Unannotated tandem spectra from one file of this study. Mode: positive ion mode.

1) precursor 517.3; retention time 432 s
strong (>30%): 174.9 337.0 365.0 498.2 499.1 500.1
medium (5-30%): 243.9 288.1 335.9 370.0 385.1 387.2 399.0 403.1 426.1 427.0 501.2 506.9

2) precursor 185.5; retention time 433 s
strong (>30%): 105.0 157.0 166.9 167.9 168.9
medium (5-30%): 72.1 86.0 106.0 125.1 129.1 130.0 139.1 140.0 141.0 142.1 144.0 158.0 175.9

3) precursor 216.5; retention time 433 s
strong (>30%): 72.0 115.9 116.9 198.0 199.0
medium (5-30%): 70.0 71.0 118.0 144.0 170.0 171.0 200.0
weak (<5%): 129.0 157.0 173.0 187.9 188.9 206.7

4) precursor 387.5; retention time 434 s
strong (>30%): 256.0 260.0 270.1 368.1 369.1 370.1
medium (5-30%): 129.1 157.0 175.0 239.1 242.0 271.0 274.1 288.1 352.1 371.1 377.4 378.4

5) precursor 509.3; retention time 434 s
strong (>30%): 165.9 347.0
medium (5-30%): 167.0 348.0 490.1 491.1 492.1
weak (<5%): 329.2 342.9 377.0 378.0 379.1 395.0 465.1 473.2 493.2 499.6 500.2

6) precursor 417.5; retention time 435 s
strong (>30%): 288.1 398.1 399.1 400.1
medium (5-30%): 129.1 157.1 229.1 270.1 285.1 286.0 289.1 304.0 324.8 381.0 382.1 401.0 407.5 408.4

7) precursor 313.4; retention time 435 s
strong (>30%): 214.9 268.0 294.0 295.0 296.0
medium (5-30%): 120.0 156.0 175.0 183.1 194.9 197.0 237.0 266.0 267.0 268.9 284.2 303.6 304.4

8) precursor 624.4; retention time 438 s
strong (>30%): 324.9 325.9 605.1 606.1 607.2
medium (5-30%): 280.9 282.0 396.2 486.8 492.2 494.1 495.3 496.2 580.1 588.3 608.2 613.8 614.5

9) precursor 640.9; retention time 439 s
strong (>30%): 621.3 622.3 623.2
medium (5-30%): 493.1 508.2 509.1 511.1 512.2 524.2 525.2 526.2 527.2 595.2 596.2 604.1 624.3 630.2 630.9

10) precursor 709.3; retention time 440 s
strong (>30%): 365.0 366.0
medium (5-30%): 204.9 367.0 690.2 691.2 692.2
weak (<5%): 528.1 529.0 543.0 561.1 576.2 578.1 664.2 665.2 689.3 693.2 699.4

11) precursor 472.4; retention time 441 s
strong (>30%): 244.0 453.2 454.1 455.1
medium (5-30%): 229.1 245.0 262.1 339.0 340.0 341.0 357.2 410.2 427.1 435.1 436.1 456.1 462.9 464.0

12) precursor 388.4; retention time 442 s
strong (>30%): 175.0 256.0 260.1 270.1 369.1 370.1 371.1
medium (5-30%): 129.0 147.0 242.1 243.1 258.0 261.0 274.1 276.0 288.0 353.1 372.2

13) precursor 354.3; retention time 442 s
strong (>30%): 174.0 264.0 335.1 336.1 337.0
medium (5-30%): 156.0 224.9 237.1 241.0 254.0 255.1 273.1 308.0 309.1 310.0 319.2 344.6 345.3

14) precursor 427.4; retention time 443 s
strong (>30%): 217.1 282.1 298.0 338.2 408.1 409.1 410.1
medium (5-30%): 229.1 244.0 247.2 296.0 297.0 313.0 314.0 337.3 367.0 390.9 417.9

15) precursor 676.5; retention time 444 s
strong (>30%): 338.2
medium (5-30%): 321.2 339.2 657.2 658.2 659.3
weak (<5%): 303.2 496.0 528.1 529.1 545.0 640.2

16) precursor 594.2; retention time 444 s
strong (>30%): 324.9 365.0 575.1 576.1
medium (5-30%): 251.1 338.2 366.0 462.0 463.0 464.1 476.2 486.6 549.2 550.1 558.2 577.0 578.2 584.4

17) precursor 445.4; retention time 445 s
strong (>30%): 265.0 398.8 426.1 427.2 428.1 429.1
medium (5-30%): 203.0 217.1 229.1 244.0 244.9 314.1 329.0 331.1 354.4 355.2 435.2 435.9

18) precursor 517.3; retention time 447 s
strong (>30%): 174.9 365.0 498.2 499.2 500.1
medium (5-30%): 243.9 288.1 335.9 336.9 370.0 385.1 386.0 399.1 401.2 426.1 443.1 482.1 501.1

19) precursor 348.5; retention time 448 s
strong (>30%): 129.0 135.9 147.0 329.0 330.0
medium (5-30%): 130.1 184.8 201.1 215.0 216.0 217.0 219.1 231.1 259.0 303.2 331.0 338.5 339.5

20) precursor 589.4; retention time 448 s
strong (>30%): 472.2 570.1 571.2 572.2
medium (5-30%): 245.9 247.0 361.1 438.0 442.1 457.1 458.1 460.1 471.2 474.2 483.0 553.1 573.2 579.4

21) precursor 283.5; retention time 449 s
strong (>30%): 150.9 265.1 266.0
medium (5-30%): 133.9 152.0 153.9 169.0 170.0 192.5 193.2 211.1 237.0 237.9 239.0 247.1 264.2 267.0 273.7

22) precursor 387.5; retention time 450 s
strong (>30%): 242.1 260.2 368.1 369.1 370.1
medium (5-30%): 129.1 147.0 157.0 175.0 256.0 270.0 271.1 274.1 288.1 371.1 377.2 377.9 379.0

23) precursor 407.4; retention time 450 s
strong (>30%): 213.0 288.1 289.1 388.1 389.0 397.9
medium (5-30%): 129.0 242.0 279.0 290.2 294.0 308.1 347.0 362.1 371.0 390.1 397.1 398.9

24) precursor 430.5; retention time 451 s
strong (>30%): 202.9 411.1 412.1 413.1 421.5
medium (5-30%): 204.1 215.0 229.1 230.1 245.0 298.0 299.0 311.1 316.1 387.0 395.1 414.1 420.7

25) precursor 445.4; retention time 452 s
strong (>30%): 245.0 264.9 354.8 398.8 426.2 427.2 428.2 429.0
medium (5-30%): 203.0 217.0 229.0 244.0 313.1 314.0 317.0 331.1 409.2 435.5

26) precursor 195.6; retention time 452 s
strong (>30%): 110.0 152.9 167.0 177.0 177.9 186.1
medium (5-30%): 70.0 86.1 96.1 109.1 124.9 134.0 147.1 148.9 150.0 151.0 151.9 168.0

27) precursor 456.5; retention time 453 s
strong (>30%): 398.2
medium (5-30%): 380.2 438.1
weak (<5%): 158.0 229.1 244.1 245.0 325.9 338.1 437.1 439.2

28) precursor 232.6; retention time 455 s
strong (>30%): 215.0
medium (5-30%): 72.0 86.0 132.0 132.9 186.0 187.0 213.9 216.0
weak (<5%): 73.0 74.0 87.0 117.9 157.0

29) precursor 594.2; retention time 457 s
strong (>30%): 324.8 575.1 576.1
medium (5-30%): 338.3 365.0 366.1 412.9 463.1 479.1 486.2 486.8 549.2 550.1 551.1 558.0 577.1 578.2 585.1

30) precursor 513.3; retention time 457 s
strong (>30%): 365.0 366.0 494.2 495.1 496.1
medium (5-30%): 381.0 382.1 382.9 384.0 385.0 397.1 399.1 400.1 452.0 497.1 502.9 503.6 505.0

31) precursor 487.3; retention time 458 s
strong (>30%): 245.0 355.1 371.1 468.2 469.2 470.2 477.4
medium (5-30%): 306.9 341.2 356.0 357.0 358.0 359.0 372.1 373.1 442.2 471.2 478.5

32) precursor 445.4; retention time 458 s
strong (>30%): 265.0 354.1 354.6 398.7 426.1 427.1 428.1 429.0
medium (5-30%): 203.0 217.0 229.1 244.0 245.0 313.0 338.9 409.1 435.1 435.9

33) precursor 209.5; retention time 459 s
strong (>30%): 123.0 124.9 181.0 191.0 191.9 200.0
medium (5-30%): 84.0 86.0 129.1 136.1 148.9 153.0 163.0 164.0 165.1 165.9 182.1 185.8

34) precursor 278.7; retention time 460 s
strong (>30%): 260.0 261.0
medium (5-30%): 86.1 115.9 119.9 129.0 166.2 232.0 233.0 234.1 261.9
weak (<5%): 136.0 219.0 249.0 250.1 251.1 268.6 269.5

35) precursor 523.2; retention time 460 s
strong (>30%): 486.6 504.2 505.1 506.1
medium (5-30%): 179.9 262.9 357.1 375.1 391.0 393.1 394.0 409.0 479.1 507.1 512.7 513.3 513.8 514.4

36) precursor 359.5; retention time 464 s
strong (>30%): 129.0 147.0 226.9 228.0 340.1 341.0 342.1 343.0
medium (5-30%): 130.0 175.1 178.9 211.0 213.0 229.0 242.0 270.1 324.1 350.0

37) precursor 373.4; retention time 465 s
strong (>30%): 128.9 147.0 242.1 243.1 246.1 254.1 255.0 256.1 274.0 354.1 355.1 356.2 357.2 363.9
medium (5-30%): 118.0 227.0 245.0 363.1

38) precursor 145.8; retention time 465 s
strong (>30%): 118.0 127.9 129.0
medium (5-30%): 58.0 72.0 75.0 85.0 86.0 97.9 100.0 104.0 126.9
weak (<5%): 60.0 87.0 97.0 101.0 112.0 116.9

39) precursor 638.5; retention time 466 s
strong (>30%): 324.8 325.9 619.1 620.1 621.1
medium (5-30%): 288.8 486.4 487.2 488.0 489.9 506.2 520.2 522.1 523.1 524.1 527.0 593.3 595.3

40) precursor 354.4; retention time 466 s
strong (>30%): 174.0 225.0 335.0 336.0
medium (5-30%): 156.0 192.0 237.0 241.1 255.0 264.0 272.0 284.9 309.1 310.1 325.1 337.0 344.4 345.3

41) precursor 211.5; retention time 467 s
strong (>30%): 166.0 183.0 193.0
medium (5-30%): 70.0 86.0 98.0 109.9 155.0 165.0 167.0 169.0 184.0 194.0 194.9
weak (<5%): 126.9 138.1 140.1 140.9

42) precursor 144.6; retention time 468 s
strong (>30%): 84.0 98.0 115.9 116.9 126.0
medium (5-30%): 86.0 88.1 102.0 114.0 126.9 132.5
weak (<5%): 75.0 85.1 87.1 97.1 99.2 103.2 135.2

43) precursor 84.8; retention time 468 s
strong (>30%): 56.9
medium (5-30%): 56.2 67.2 71.5
weak (<5%): 57.5

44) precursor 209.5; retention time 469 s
strong (>30%): 84.0 125.0 181.0 191.0 192.0
medium (5-30%): 70.0 112.0 123.0 136.0 147.2 149.0 152.9 163.0 164.0 166.1 166.9 182.0 200.0

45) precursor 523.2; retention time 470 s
strong (>30%): 391.1 486.5 504.0 504.5 505.2 506.1
medium (5-30%): 179.9 263.0 276.0 357.1 375.2 393.1 395.1 478.0 479.1 507.2 512.8 513.7

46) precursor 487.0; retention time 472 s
strong (>30%): 468.1 469.1 470.1
medium (5-30%): 244.1 245.0 341.1 355.1 356.0 358.0 359.2 366.0 371.0 427.2 443.1 476.6 477.3 477.8 478.4

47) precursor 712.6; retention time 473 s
strong (>30%): 369.9 527.0 596.2 693.2 694.2 695.2
medium (5-30%): 208.0 368.9 543.0 580.1 581.1 582.1 583.2 594.1 597.2 598.3 668.2 696.3

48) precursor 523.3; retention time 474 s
strong (>30%): 390.9 486.6 504.1 505.1 506.1
medium (5-30%): 179.9 263.0 357.0 376.1 394.0 395.0 405.1 478.3 480.2 487.2 507.2 513.0 514.0

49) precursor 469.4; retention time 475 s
strong (>30%): 450.2 451.1
medium (5-30%): 227.0 229.1 322.2 328.2 337.0 340.0 341.0 355.1 356.1 369.0 379.1 411.6 424.0 425.0 452.2 459.8

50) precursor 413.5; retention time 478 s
strong (>30%): 229.0 244.0 301.0 394.1 395.1 396.0 403.9
medium (5-30%): 203.0 217.1 226.0 282.9 299.0 300.1 302.0 322.2 352.9 397.2 404.9

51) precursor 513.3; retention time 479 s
strong (>30%): 365.0 366.0 494.2 495.2 496.2
medium (5-30%): 285.0 381.0 382.1 382.9 384.0 385.1 397.1 398.1 399.1 400.1 452.0 497.2 503.5

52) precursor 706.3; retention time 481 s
strong (>30%): 525.1 543.1 645.1 687.2 688.3 689.2
medium (5-30%): 363.0 365.0 558.2 573.3 579.3 588.1 646.1 662.2 663.2 671.2 686.3 690.0

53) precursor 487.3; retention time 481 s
strong (>30%): 468.2 469.1 470.1
medium (5-30%): 229.0 245.0 258.1 355.1 356.0 358.0 359.1 369.3 371.1 372.1 373.1 442.2 471.2 477.8 478.8

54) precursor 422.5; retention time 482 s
strong (>30%): 404.1 405.1
medium (5-30%): 242.0 276.0 294.1 304.1 308.0 338.2 365.0 386.1 403.1 406.1 412.5 413.4
weak (<5%): 256.1 258.0 260.1 368.1

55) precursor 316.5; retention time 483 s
strong (>30%): 129.0 298.1 299.0
medium (5-30%): 116.0 147.0 169.0 184.9 196.0 197.0 199.0 203.0 226.9 228.1 272.1 297.1 300.0 306.5 307.2

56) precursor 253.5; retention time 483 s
strong (>30%): 166.0 194.0 195.0 235.0 237.0
medium (5-30%): 136.0 138.0 140.0 153.9 155.0 182.0 207.0 208.0 209.0 212.0 220.1 224.9 236.0

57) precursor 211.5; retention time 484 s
strong (>30%): 86.0 165.9 183.1 184.0 193.0 194.0
medium (5-30%): 70.0 97.9 110.0 139.1 139.9 148.9 155.0 164.9 167.9 168.9 195.0
weak (<5%): 181.1

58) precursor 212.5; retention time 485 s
strong (>30%): 165.9 184.0 193.9 195.0
medium (5-30%): 70.0 110.0 115.9 123.0 125.9 140.9 167.0 168.1 169.0 170.0 185.1 195.9 202.4 203.0

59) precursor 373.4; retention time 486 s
strong (>30%): 129.0 147.0 242.1 246.1 254.0 255.0 256.0 274.1 354.0 355.0 356.1 357.1 364.4
medium (5-30%): 130.0 175.0 204.0 227.0 338.0

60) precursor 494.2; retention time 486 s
strong (>30%): 475.1 476.1 477.1
medium (5-30%): 263.1 328.1 362.1 364.0 365.0 366.1 376.0 379.0 380.0 381.1 395.0 450.1 484.2 484.7 485.2

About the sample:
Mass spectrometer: LTQ FT
Preparation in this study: Direct infusion of bacterial extracts or nanoDESI-MS/MS sampling from agar cultures on LTQ FT instrument.
Medium: ISP2 agar
Method: nanoDESI-MS/MS direct sampling
Run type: medium control
Data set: Molecular networking as a dereplication strategy -Figure 4
Repository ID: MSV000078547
